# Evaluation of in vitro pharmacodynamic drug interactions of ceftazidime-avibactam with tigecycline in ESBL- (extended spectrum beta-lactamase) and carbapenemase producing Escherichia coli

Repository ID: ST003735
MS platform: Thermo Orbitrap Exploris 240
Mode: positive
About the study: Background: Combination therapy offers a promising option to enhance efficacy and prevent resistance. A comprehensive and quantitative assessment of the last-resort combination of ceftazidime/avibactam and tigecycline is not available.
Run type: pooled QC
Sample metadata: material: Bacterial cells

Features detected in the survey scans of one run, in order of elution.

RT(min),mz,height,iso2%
6.53,521.271,1.5e6,-
6.53,346.197,1.2e6,-
6.53,462.232,1.1e6,-
6.53,313.121,9.9e5,-
6.53,214.155,7.8e5,-
6.53,387.260,7.1e5,-
6.53,488.253,6.9e5,-
6.54,376.186,2.5e6,-
6.54,416.179,1.2e6,-
6.54,148.097,1.2e6,-
6.54,478.206,6.0e5,-
6.56,314.218,6.8e6,-
6.56,432.153,8.8e5,-
6.56,199.107,8.3e5,-
6.56,175.107,6.4e5,-
6.56,301.175,5.3e5,-
6.57,331.197,4.0e6,-
6.57,76.094,1.7e6,-
6.57,412.182,1.6e6,-
6.57,455.249,1.1e6,-
6.57,369.153,7.1e5,-
6.57,598.318,6.9e5,-
6.59,245.160,1.5e6,-
6.59,529.261,1.1e6,-
6.59,72.079,1.0e6,-
6.59,353.179,9.3e5,-
6.60,70.065,3.7e6,-
6.60,529.297,2.9e6,-
6.60,448.276,1.4e6,-
6.60,241.154,8.2e5,-
6.62,320.196,7.0e6,-
6.62,73.084,6.6e6,-
6.62,316.186,6.0e6,-
6.62,318.202,4.5e6,-
6.62,421.265,1.6e6,-
6.62,405.156,1.1e6,-
6.62,518.318,1.0e6,-
6.62,173.128,9.2e5,-
6.62,646.375,6.2e5,-
6.62,530.317,6.2e5,-
6.62,403.254,6.1e5,-
6.62,435.281,5.5e5,-
6.62,340.184,5.4e5,-
6.62,653.361,5.4e5,-
6.64,326.168,3.0e6,-
6.64,76.094,2.3e6,-
6.64,342.142,2.3e6,-
6.64,83.049,1.5e6,-
6.64,308.158,1.1e6,-
6.64,118.091,9.1e5,-
6.64,324.131,8.2e5,-
6.64,82.065,6.3e5,-
6.64,629.347,5.7e5,-
6.65,119.083,1.3e6,-
6.65,118.068,1.0e6,-
6.65,661.375,8.8e5,-
6.65,301.206,6.5e5,-
6.65,476.223,5.6e5,-
6.65,396.153,5.3e5,-
6.67,359.144,1.3e6,-
6.67,401.155,1.2e6,-
6.67,403.140,1.0e6,-
6.67,245.149,8.4e5,-
6.67,313.132,8.3e5,-
6.68,156.077,1.1e6,-
6.68,380.179,8.8e5,-
6.68,683.371,7.0e5,-
6.70,300.203,3.9e6,-
6.70,123.103,3.4e6,-
6.70,553.333,2.1e6,-
6.70,429.270,1.5e6,-
6.70,178.086,1.5e6,-
6.70,475.221,1.1e6,-
6.70,383.240,1.1e6,-
6.70,600.334,9.0e5,-
6.70,405.224,6.5e5,-
6.70,401.124,6.4e5,-
6.70,319.205,6.4e5,-
6.71,228.418,6.0e5,-
6.71,516.187,5.7e5,-
6.73,344.145,3.9e6,-
6.73,305.113,1.3e6,-
6.73,366.127,8.8e5,-
6.73,312.166,7.9e5,-
6.74,484.287,2.7e6,-
6.74,459.208,2.5e6,-
6.74,116.087,2.2e6,-
6.74,181.097,1.3e6,-
6.74,399.235,6.2e5,-
6.74,483.169,6.2e5,-
6.74,554.337,5.8e5,-
6.74,629.197,5.6e5,-
6.74,514.135,5.2e5,-
6.76,198.123,4.4e6,-
6.76,116.053,2.3e6,-
6.76,513.265,5.7e5,-
6.77,431.249,8.9e5,-
6.79,260.160,3.9e6,-
6.81,292.165,4.5e6,-
6.81,519.253,2.8e6,-
6.81,200.114,2.5e6,-
6.81,514.171,1.4e6,-
6.81,399.108,1.3e6,-
6.81,171.113,1.1e6,-
6.81,282.142,1.1e6,-
6.81,535.227,1.1e6,-
6.81,68.049,6.7e5,-
6.81,375.223,5.5e5,-
6.82,228.145,4.0e6,-
6.82,461.260,4.0e6,-
6.82,330.202,2.8e6,-
6.82,275.207,2.7e6,-
6.82,376.190,1.4e6,-
6.82,228.417,1.2e6,-
6.84,274.176,4.9e6,-
6.84,117.067,4.6e6,-
6.84,70.065,4.5e6,-
6.84,70.067,1.1e6,-
6.84,199.144,9.9e5,-
6.84,70.057,8.7e5,-
6.84,570.324,7.6e5,-
6.84,296.158,7.4e5,-
6.84,131.081,6.9e5,-
6.84,619.365,5.7e5,-
6.85,116.066,3.1e6,-
6.85,68.049,9.6e5,-
6.85,223.107,9.1e5,-
6.85,70.067,9.0e5,-
6.85,417.234,8.0e5,-
6.85,633.380,6.1e5,-
6.85,651.370,5.8e5,-
6.87,286.212,3.6e6,-
6.87,365.179,2.3e6,-
6.87,381.153,1.1e6,-
6.87,412.189,8.4e5,-
6.87,555.313,7.5e5,-
6.87,568.308,7.5e5,-
6.88,318.144,6.1e6,-
6.88,640.354,5.6e6,-
6.88,741.399,5.0e6,-
6.88,398.168,5.0e6,-
6.88,702.402,3.7e6,-
6.88,475.276,1.6e6,-
6.88,182.081,1.2e6,-
6.88,783.412,1.1e6,-
6.88,746.428,1.1e6,-
6.88,645.417,9.6e5,-
6.88,71.062,9.5e5,-
6.88,148.060,9.2e5,-
6.88,724.384,7.5e5,-
6.88,361.209,7.1e5,-
6.88,561.291,5.6e5,-
6.90,121.087,6.9e6,-
6.90,213.159,5.0e6,-
6.90,572.328,3.2e6,-
6.90,185.165,2.6e6,-
6.90,677.349,8.6e5,-
6.90,638.338,7.6e5,-
6.91,116.053,4.6e6,-
6.91,458.192,3.1e6,-
6.91,143.118,3.1e6,-
6.91,116.088,2.3e6,-
6.91,116.104,1.3e6,-
6.91,70.057,8.2e5,-
6.91,592.354,5.4e5,-
6.93,717.401,5.7e6,-
6.93,700.386,1.6e6,-
6.93,739.383,1.4e6,-
6.94,380.179,5.6e6,-
6.94,715.386,5.5e6,-
6.94,570.312,2.3e6,-
6.94,396.153,1.5e6,-
6.94,744.412,1.4e6,-
6.94,515.281,1.2e6,-
6.94,74.078,1.0e6,-
6.94,737.367,9.5e5,-
6.94,312.166,9.5e5,-
6.94,399.235,9.4e5,-
6.94,636.326,6.5e5,-
6.96,346.197,3.5e6,-
6.96,409.205,1.9e6,-
6.96,388.227,1.5e6,-
6.96,503.270,1.1e6,-
6.96,271.129,1.0e6,-
6.96,304.132,5.9e5,-
6.96,425.179,5.4e5,-
6.98,272.160,6.2e6,-
6.98,240.134,1.6e6,-
6.99,442.197,1.9e6,-
6.99,195.087,1.5e6,-
7.01,187.107,3.4e6,-
7.01,366.177,2.0e6,-
7.01,275.123,1.8e6,-
7.01,451.218,1.2e6,-
7.01,513.237,8.6e5,-
7.01,508.248,5.7e5,-
7.01,240.117,5.5e5,-
7.02,237.087,5.7e6,-
7.04,495.244,2.2e6,-
7.04,116.053,1.3e6,-
7.04,217.118,1.1e6,-
7.04,491.252,9.9e5,-
7.04,177.102,6.0e5,-
7.04,146.060,5.9e5,-
7.05,281.160,2.4e6,-
7.05,400.218,1.6e6,103
7.05,507.244,1.4e6,-
7.05,431.249,6.6e5,-
7.07,599.339,1.1e6,-
7.07,509.260,1.0e6,-
7.08,378.169,3.4e6,-
7.08,246.144,1.1e6,-
7.08,267.133,1.0e6,-
7.08,446.189,5.7e5,-
7.08,317.181,5.4e5,-
7.10,382.197,3.6e6,-
7.10,374.192,5.3e5,-
7.11,566.292,9.0e5,-
7.11,339.166,6.4e5,-
7.11,459.256,5.3e5,-
7.13,104.053,1.8e6,-
7.13,116.068,1.8e6,-
7.13,302.182,9.6e5,-
7.13,477.237,9.0e5,-
7.13,173.092,7.8e5,-
7.13,470.260,6.9e5,-
7.13,417.180,6.2e5,-
7.13,310.176,5.7e5,-
7.14,272.196,5.1e6,-
7.14,496.287,1.6e6,-
7.16,399.234,4.7e6,-
7.16,358.160,1.9e6,-
7.16,357.213,1.3e6,-
7.16,371.228,1.3e6,-
7.16,230.092,1.0e6,-
7.16,489.255,1.0e6,-
7.18,463.216,1.5e6,-
7.18,527.281,1.2e6,-
7.18,356.145,7.5e5,-
7.18,394.197,5.4e5,-
7.19,143.118,2.9e6,-
7.19,313.121,1.4e6,-
7.19,171.113,1.2e6,-
7.21,513.281,3.9e6,4
7.21,523.239,1.3e6,-
7.21,321.168,1.1e6,-
7.21,665.349,5.4e5,-
7.22,557.259,4.6e6,5
7.22,70.064,3.3e6,-
7.22,280.131,1.9e6,-
7.22,301.115,9.3e5,-
7.22,69.784,7.0e5,-
7.24,220.131,1.2e6,-
7.24,74.060,5.8e5,-
7.24,60.044,5.2e5,-
7.25,568.297,9.9e5,-
7.25,60.043,8.9e5,-
7.27,607.308,7.9e5,-
7.27,538.286,5.6e5,-
7.28,329.181,5.7e6,-
7.28,447.244,4.6e6,-
7.28,571.417,2.6e6,-
7.28,692.360,2.5e6,-
7.28,71.068,9.7e5,-
7.28,302.171,9.2e5,-
7.28,189.127,6.8e5,-
7.30,214.126,4.3e6,-
7.30,260.160,1.5e6,-
7.30,251.113,1.3e6,-
7.30,305.113,1.1e6,-
7.30,468.281,8.6e5,-
7.30,360.154,8.5e5,-
7.30,594.359,7.3e5,-
7.30,276.134,6.4e5,-
7.30,228.417,6.3e5,-
7.31,272.196,4.5e6,-
7.31,626.349,3.6e6,7
7.31,452.190,3.3e6,8
7.31,404.226,1.6e6,-
7.31,69.070,1.4e6,-
7.31,795.470,1.3e6,-
7.31,827.460,7.3e5,-
7.31,383.241,6.3e5,-
7.31,746.454,5.9e5,-
7.31,685.423,5.7e5,-
7.33,338.170,2.5e6,-
7.33,613.365,1.4e6,-
7.33,304.168,1.2e6,-
7.33,498.138,7.9e5,-
7.33,303.202,7.9e5,-
7.34,385.219,9.0e5,-
7.34,175.090,8.6e5,-
7.34,274.176,6.7e5,-
7.36,283.126,2.0e6,-
7.36,410.203,1.8e6,-
7.36,173.092,1.4e6,-
7.36,90.055,1.4e6,-
7.36,428.213,1.4e6,-
7.36,373.208,8.7e5,-
7.36,152.054,5.3e5,-
7.36,127.086,5.3e5,-
7.38,409.171,2.3e6,-
7.38,225.123,9.9e5,-
7.38,331.208,9.2e5,-
7.38,353.181,6.4e5,-
7.38,458.191,5.3e5,-
7.39,192.086,4.0e6,-
7.39,197.128,3.0e6,-
7.39,330.059,2.1e6,-
7.41,471.255,2.8e6,9
7.41,401.286,2.3e6,-
7.41,404.179,1.3e6,-
7.41,493.237,9.4e5,-
7.41,500.354,8.7e5,-
7.41,242.150,8.2e5,-
7.41,461.260,7.8e5,-
7.41,594.312,7.5e5,-
7.41,612.334,7.2e5,-
7.41,475.239,6.9e5,-
7.41,506.333,6.7e5,-
7.42,371.228,2.1e6,-
7.42,526.322,1.9e6,-
7.42,387.139,6.9e5,-
7.42,154.086,5.3e5,-
7.44,460.312,4.4e6,-
7.44,312.152,3.2e6,-
7.44,74.060,1.3e6,-
7.44,440.213,1.2e6,-
7.44,313.121,1.2e6,-
7.44,502.286,9.4e5,-
7.44,454.302,9.2e5,-
7.44,570.323,5.8e5,-
7.45,581.328,4.4e6,-
7.45,509.211,2.8e6,-
7.45,376.126,2.6e6,-
7.45,299.100,2.0e6,-
7.45,489.302,1.6e6,-
7.45,143.081,1.2e6,-
7.45,271.153,1.1e6,-
7.45,241.115,9.4e5,-
7.45,438.174,6.7e5,-
7.45,211.107,5.5e5,-
7.47,201.123,6.5e6,-
7.47,452.190,2.7e6,8
7.47,400.207,1.6e6,-
7.47,373.280,7.3e5,-
7.47,565.237,7.0e5,-
7.47,650.290,6.8e5,-
7.47,396.164,6.6e5,-
7.47,351.077,6.0e5,-
7.47,425.179,5.8e5,-
7.47,291.074,5.7e5,-
7.47,155.118,5.5e5,-
7.48,183.113,5.7e6,-
7.48,366.082,2.6e6,-
7.48,74.060,1.6e6,-
7.48,285.101,9.0e5,-
7.48,308.111,5.6e5,-
7.48,624.162,5.4e5,-
7.50,295.045,6.9e6,-
7.50,513.172,3.7e6,-
7.50,622.164,2.4e6,-
7.50,346.197,2.2e6,-
7.50,265.035,1.4e6,-
7.51,345.144,6.6e6,-
7.51,136.075,6.3e6,-
7.51,323.057,3.4e6,8
7.51,188.101,2.2e6,-
7.51,119.049,9.0e5,-
7.51,514.074,6.9e5,-
7.51,490.146,6.8e5,-
7.51,714.190,6.3e5,31
7.51,171.074,6.2e5,-
7.51,383.100,5.8e5,-
7.53,183.084,5.3e6,-
7.53,420.153,4.4e6,8
7.53,123.044,1.5e6,-
7.53,147.044,1.5e6,-
7.53,433.219,1.2e6,-
7.53,210.064,9.5e5,-
7.54,333.084,1.9e6,-
7.54,259.092,1.8e6,-
7.54,440.166,1.4e6,-
7.54,555.133,1.3e6,-
7.54,458.108,1.0e6,-
7.54,284.100,9.8e5,-
7.54,517.177,9.1e5,-
7.54,62.060,7.5e5,-
7.54,593.088,7.1e5,-
7.54,297.048,6.2e5,-
7.54,371.040,6.2e5,-
7.56,335.004,4.3e6,14
7.56,382.137,3.6e6,6
7.57,372.960,1.5e6,25
7.57,87.044,1.1e6,-
7.57,86.060,1.0e6,-
7.57,420.093,8.3e5,-
7.59,104.070,3.9e6,-
7.59,122.924,7.7e5,-
7.61,570.323,1.7e6,-
